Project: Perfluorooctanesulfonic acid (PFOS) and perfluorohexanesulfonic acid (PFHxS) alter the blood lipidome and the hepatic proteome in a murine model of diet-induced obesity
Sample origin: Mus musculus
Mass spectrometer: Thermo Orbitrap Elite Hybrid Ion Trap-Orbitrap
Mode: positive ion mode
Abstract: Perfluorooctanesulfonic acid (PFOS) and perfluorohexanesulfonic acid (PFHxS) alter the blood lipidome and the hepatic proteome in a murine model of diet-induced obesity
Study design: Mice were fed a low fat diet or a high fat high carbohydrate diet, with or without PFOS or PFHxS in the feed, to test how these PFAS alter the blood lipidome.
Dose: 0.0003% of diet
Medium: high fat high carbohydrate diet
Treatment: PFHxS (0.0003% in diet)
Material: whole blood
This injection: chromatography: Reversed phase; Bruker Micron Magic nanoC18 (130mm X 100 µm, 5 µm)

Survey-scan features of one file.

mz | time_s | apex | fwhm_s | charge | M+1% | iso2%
848.271 | 104 | 5.7e5 | 53 | 1 | 77 | -
785.146 | 104 | 4.0e5 | 45 | - | - | -
725.163 | 104 | 3.4e5 | 70 | 1 | 66 | -
753.174 | 104 | 3.1e5 | 42 | - | - | -
603.157 | 104 | 2.9e5 | 55 | - | - | -
653.141 | 104 | 2.5e5 | 57 | - | - | -
1135.246 | 104 | 2.4e5 | 64 | 1 | 110 | -
732.553 | 104 | 2.2e5 | 67 | - | - | -
943.240 | 104 | 2.0e5 | 38 | - | - | -
765.156 | 107 | 1.7e7 | 48 | 1 | 67 | 44
781.187 | 107 | 7.8e6 | 38 | 1 | 60 | 41
782.568 | 107 | 5.9e6 | 74 | 1 | 46 | 8
758.569 | 107 | 3.9e6 | 77 | - | - | -
980.277 | 107 | 3.8e6 | 64 | 1 | 89 | 57
610.184 | 107 | 2.7e6 | 56 | 1 | 42 | -
741.195 | 107 | 1.2e6 | 55 | 1 | 60 | 45
762.590 | 107 | 9.6e5 | 81 | - | - | -
1005.220 | 107 | 9.5e5 | 39 | 1 | 92 | 82
1000.266 | 107 | 9.0e5 | 28 | 1 | 87 | 80
1062.228 | 107 | 5.8e5 | 64 | - | - | -
809.587 | 107 | 5.4e5 | 74 | - | - | -
1061.227 | 107 | 5.3e5 | 67 | - | - | -
800.182 | 107 | 3.8e5 | 60 | - | - | -
1226.339 | 107 | 3.7e5 | 52 | - | - | -
785.589 | 107 | 3.2e5 | 77 | - | - | -
911.216 | 107 | 3.0e5 | 40 | - | - | -
774.600 | 107 | 2.7e5 | 74 | - | - | -
613.181 | 107 | 2.6e5 | 50 | - | - | -
756.552 | 107 | 2.4e5 | 70 | - | - | -
1369.381 | 107 | 2.3e5 | 54 | - | - | -
692.406 | 107 | 2.1e5 | 74 | - | - | -
848.235 | 107 | 1.7e5 | 48 | - | - | -
1023.237 | 107 | 1.6e5 | 52 | - | - | -
776.232 | 110 | 9.8e6 | 36 | 1 | 64 | 41
911.236 | 110 | 1.5e6 | 60 | 1 | 43 | 18
661.154 | 110 | 3.6e5 | 49 | - | - | -
733.195 | 110 | 3.2e5 | 19 | - | - | -
1013.303 | 110 | 3.2e5 | 42 | 1 | 77 | -
652.145 | 110 | 3.1e5 | 74 | - | - | -
869.221 | 110 | 2.5e5 | 67 | - | - | -
806.568 | 110 | 2.4e5 | 60 | - | - | -
1146.325 | 114 | 2.0e7 | 41 | 1 | 107 | 105
1072.306 | 114 | 1.1e7 | 60 | 1 | 98 | 86
1220.343 | 114 | 3.8e6 | 52 | 1 | 108 | 102
1054.296 | 114 | 3.6e6 | 52 | 1 | 99 | 69
1294.362 | 114 | 1.8e6 | 52 | 1 | 124 | -
1056.270 | 114 | 1.5e6 | 42 | 1 | 102 | 105
780.551 | 114 | 1.4e6 | 59 | 1 | 41 | -
1078.299 | 114 | 5.2e5 | 42 | - | - | -
661.654 | 114 | 4.9e5 | 38 | 2 | 75 | -
637.093 | 114 | 4.6e5 | 78 | - | - | -
938.284 | 114 | 4.1e5 | 48 | 1 | 82 | 78
686.218 | 114 | 3.5e5 | 53 | 1 | 60 | -
922.290 | 114 | 3.3e5 | 39 | 1 | 83 | -
730.218 | 114 | 3.2e5 | 16 | 2 | 129 | -
648.166 | 114 | 3.0e5 | 63 | - | - | -
657.698 | 114 | 2.6e5 | 13 | - | - | -
659.676 | 114 | 2.3e5 | 13 | - | - | -
1204.310 | 114 | 2.3e5 | 46 | - | - | -
924.269 | 117 | 9.0e6 | 52 | 1 | 78 | 66
804.551 | 117 | 1.1e6 | 63 | 1 | 51 | -
808.583 | 117 | 9.5e5 | 70 | - | - | -
1086.321 | 117 | 4.3e5 | 56 | 1 | 82 | 82
810.599 | 117 | 4.1e5 | 45 | - | - | -
656.199 | 117 | 2.9e5 | 13 | 2 | 113 | -
1205.312 | 117 | 2.8e5 | 41 | - | - | -
735.673 | 117 | 2.7e5 | 26 | 2 | 93 | -
698.163 | 117 | 2.5e5 | 46 | 2 | 122 | -
997.309 | 117 | 2.3e5 | 29 | - | - | -
702.213 | 120 | 7.9e6 | 30 | 1 | 53 | 35
998.287 | 120 | 7.3e6 | 56 | 1 | 92 | 74
707.168 | 120 | 6.4e6 | 64 | 1 | 57 | 34
908.238 | 120 | 4.2e6 | 67 | 1 | 76 | 61
1130.292 | 120 | 7.7e5 | 41 | 1 | 104 | 84
790.247 | 120 | 4.1e5 | 36 | 1 | 69 | -
535.134 | 120 | 3.8e5 | 36 | - | - | -
530.139 | 120 | 3.1e5 | 27 | - | - | -
693.209 | 120 | 2.6e5 | 22 | 2 | 108 | -
910.216 | 120 | 2.4e5 | 60 | - | - | -
760.201 | 123 | 4.4e7 | 42 | 1 | 70 | 53
832.240 | 123 | 1.9e7 | 32 | 1 | 77 | 55
850.250 | 123 | 1.9e7 | 48 | 1 | 74 | 54
628.195 | 123 | 8.7e6 | 32 | 1 | 43 | 28
982.256 | 123 | 3.7e6 | 56 | 1 | 87 | -
575.126 | 123 | 2.6e6 | 44 | 1 | 33 | 70
985.255 | 123 | 1.6e6 | 60 | 1 | 59 | 20
642.210 | 123 | 1.1e6 | 40 | 1 | 38 | 26
686.182 | 123 | 9.4e5 | 74 | 1 | 56 | 34
494.173 | 123 | 8.8e5 | 36 | - | - | -
546.353 | 123 | 7.7e5 | 59 | 1 | 30 | -
852.230 | 123 | 7.4e5 | 29 | 1 | 79 | 66
864.266 | 123 | 6.9e5 | 45 | 1 | 68 | 57
667.176 | 123 | 6.4e5 | 60 | 1 | 51 | 32
929.263 | 123 | 6.0e5 | 45 | 1 | 39 | -
716.229 | 123 | 5.6e5 | 36 | 1 | 52 | -
1299.358 | 123 | 4.9e5 | 49 | 1 | 47 | -
1160.340 | 123 | 4.5e5 | 48 | 1 | 106 | -
774.216 | 123 | 4.0e5 | 33 | 1 | 68 | -
733.695 | 123 | 3.5e5 | 26 | 2 | 76 | -
611.168 | 123 | 3.4e5 | 52 | - | - | -
1012.303 | 123 | 3.4e5 | 55 | - | - | -
648.380 | 123 | 3.2e5 | 59 | - | - | -
604.353 | 123 | 3.2e5 | 52 | - | - | -
522.117 | 123 | 3.1e5 | 56 | - | - | -
732.695 | 123 | 3.0e5 | 26 | - | - | -
477.146 | 123 | 2.9e5 | 33 | - | - | -
499.128 | 126 | 8.9e6 | 52 | 1 | 25 | 16
837.196 | 126 | 1.8e6 | 40 | 1 | 65 | 43
545.079 | 126 | 1.1e6 | 40 | 1 | 34 | -
505.087 | 126 | 1.1e6 | 52 | 1 | 26 | 24
593.157 | 126 | 1.0e6 | 59 | 1 | 47 | -
651.145 | 126 | 6.0e5 | 74 | - | - | -
549.022 | 126 | 5.9e5 | 63 | - | - | -
418.995 | 126 | 5.0e5 | 52 | - | - | -
758.222 | 126 | 4.5e5 | 40 | 1 | 75 | -
637.144 | 126 | 3.8e5 | 37 | - | - | -
545.116 | 126 | 2.9e5 | 33 | - | - | -
565.053 | 126 | 2.9e5 | 56 | - | - | -
471.096 | 126 | 2.8e5 | 26 | - | - | -
721.184 | 126 | 2.8e5 | 45 | - | - | -
433.082 | 126 | 2.7e5 | 30 | - | - | -
395.062 | 126 | 2.6e5 | 30 | - | - | -
564.358 | 126 | 2.6e5 | 24 | - | - | -
477.000 | 126 | 2.6e5 | 56 | - | - | -
508.188 | 126 | 2.3e5 | 17 | - | - | -
559.517 | 126 | 2.1e5 | 85 | - | - | -
795.203 | 126 | 1.8e5 | 35 | - | - | -
434.169 | 126 | 1.8e5 | 21 | - | - | -
554.176 | 130 | 3.6e7 | 20 | 1 | 42 | 24
445.120 | 130 | 2.4e7 | 24 | 1 | 24 | 17
429.089 | 130 | 2.3e7 | 27 | 1 | 24 | 17
503.107 | 130 | 1.4e7 | 24 | 1 | 30 | 19
376.259 | 130 | 6.8e6 | 28 | 1 | 19 | -
415.037 | 130 | 5.6e6 | 24 | 1 | 21 | 18
537.149 | 130 | 5.4e6 | 20 | 1 | 35 | 24
359.028 | 130 | 3.3e6 | 30 | 1 | 22 | 16
815.213 | 130 | 3.2e6 | 55 | - | - | -
489.055 | 130 | 2.5e6 | 56 | 1 | 33 | 20
398.241 | 130 | 2.2e6 | 31 | - | - | -
563.074 | 130 | 1.4e6 | 56 | 1 | 42 | 28
400.984 | 130 | 1.2e6 | 37 | 1 | 27 | 18
857.184 | 130 | 1.1e6 | 36 | 1 | 61 | 42
475.003 | 130 | 9.7e5 | 56 | - | - | -
373.081 | 130 | 9.4e5 | 20 | - | - | -
409.175 | 130 | 8.5e5 | 49 | - | - | -
581.113 | 130 | 6.9e5 | 20 | 1 | 35 | -
431.068 | 130 | 6.7e5 | 23 | - | - | -
393.286 | 130 | 6.2e5 | 21 | - | - | -
539.210 | 130 | 4.7e5 | 30 | - | - | -
544.106 | 130 | 4.0e5 | 17 | - | - | -
357.049 | 130 | 3.6e5 | 17 | - | - | -
543.099 | 130 | 3.4e5 | 40 | - | - | -
515.122 | 130 | 3.2e5 | 18 | - | - | -
439.125 | 130 | 3.0e5 | 30 | - | - | -
653.335 | 130 | 3.0e5 | 78 | - | - | -
385.117 | 130 | 2.8e5 | 18 | - | - | -
373.044 | 130 | 2.6e5 | 18 | - | - | -
551.019 | 130 | 2.3e5 | 18 | - | - | -
477.230 | 130 | 2.0e5 | 18 | - | - | -
559.131 | 133 | 2.4e8 | 17 | 1 | 51 | 35
355.070 | 133 | 6.8e7 | 21 | 1 | 24 | 17
373.098 | 133 | 2.0e7 | 17 | 1 | 4 | 4
519.139 | 133 | 1.5e7 | 21 | 1 | 33 | 20
563.124 | 133 | 5.0e6 | 17 | 1 | 22 | -
584.126 | 133 | 3.1e6 | 14 | 2 | 94 | -
374.097 | 133 | 2.0e6 | 21 | - | - | -
568.191 | 133 | 2.0e6 | 37 | 1 | 39 | 25
585.625 | 133 | 2.0e6 | 14 | 2 | 48 | -
358.066 | 133 | 1.4e6 | 21 | - | - | -
547.118 | 133 | 1.2e6 | 14 | 2 | 100 | -
436.089 | 133 | 1.1e6 | 14 | 2 | 56 | -
621.636 | 133 | 1.1e6 | 10 | 2 | 117 | -
621.136 | 133 | 8.4e5 | 14 | - | - | -
658.145 | 133 | 8.2e5 | 14 | 2 | 113 | -
700.233 | 133 | 7.4e5 | 24 | 1 | 52 | -
579.105 | 133 | 7.3e5 | 56 | 1 | 46 | 35
510.108 | 133 | 7.0e5 | 10 | 2 | 79 | -
359.064 | 133 | 6.2e5 | 18 | - | - | -
548.617 | 133 | 5.7e5 | 14 | 2 | 49 | -
387.193 | 133 | 5.4e5 | 24 | - | - | -
447.099 | 133 | 4.9e5 | 78 | - | - | -
392.063 | 133 | 4.8e5 | 14 | 2 | 48 | -
819.209 | 133 | 4.3e5 | 59 | - | - | -
565.282 | 133 | 4.1e5 | 81 | - | - | -
473.098 | 133 | 3.3e5 | 14 | 2 | 94 | -
609.309 | 133 | 3.3e5 | 85 | - | - | -
543.157 | 133 | 3.3e5 | 10 | - | - | -
353.040 | 133 | 3.2e5 | 14 | - | - | -
502.593 | 133 | 2.9e5 | 10 | - | - | -
587.123 | 133 | 2.7e5 | 14 | - | - | -
511.607 | 133 | 2.6e5 | 17 | - | - | -
638.093 | 133 | 2.6e5 | 74 | - | - | -
622.102 | 133 | 2.3e5 | 10 | - | - | -
534.254 | 133 | 2.1e5 | 18 | - | - | -
575.096 | 136 | 4.7e6 | 14 | 1 | 32 | 22
573.146 | 136 | 3.2e6 | 24 | 1 | 35 | 23
709.147 | 136 | 2.4e6 | 18 | 1 | 52 | 34
391.064 | 136 | 1.1e6 | 14 | 2 | 50 | -
529.139 | 136 | 1.0e6 | 30 | - | - | -
501.077 | 136 | 6.4e5 | 17 | - | - | -
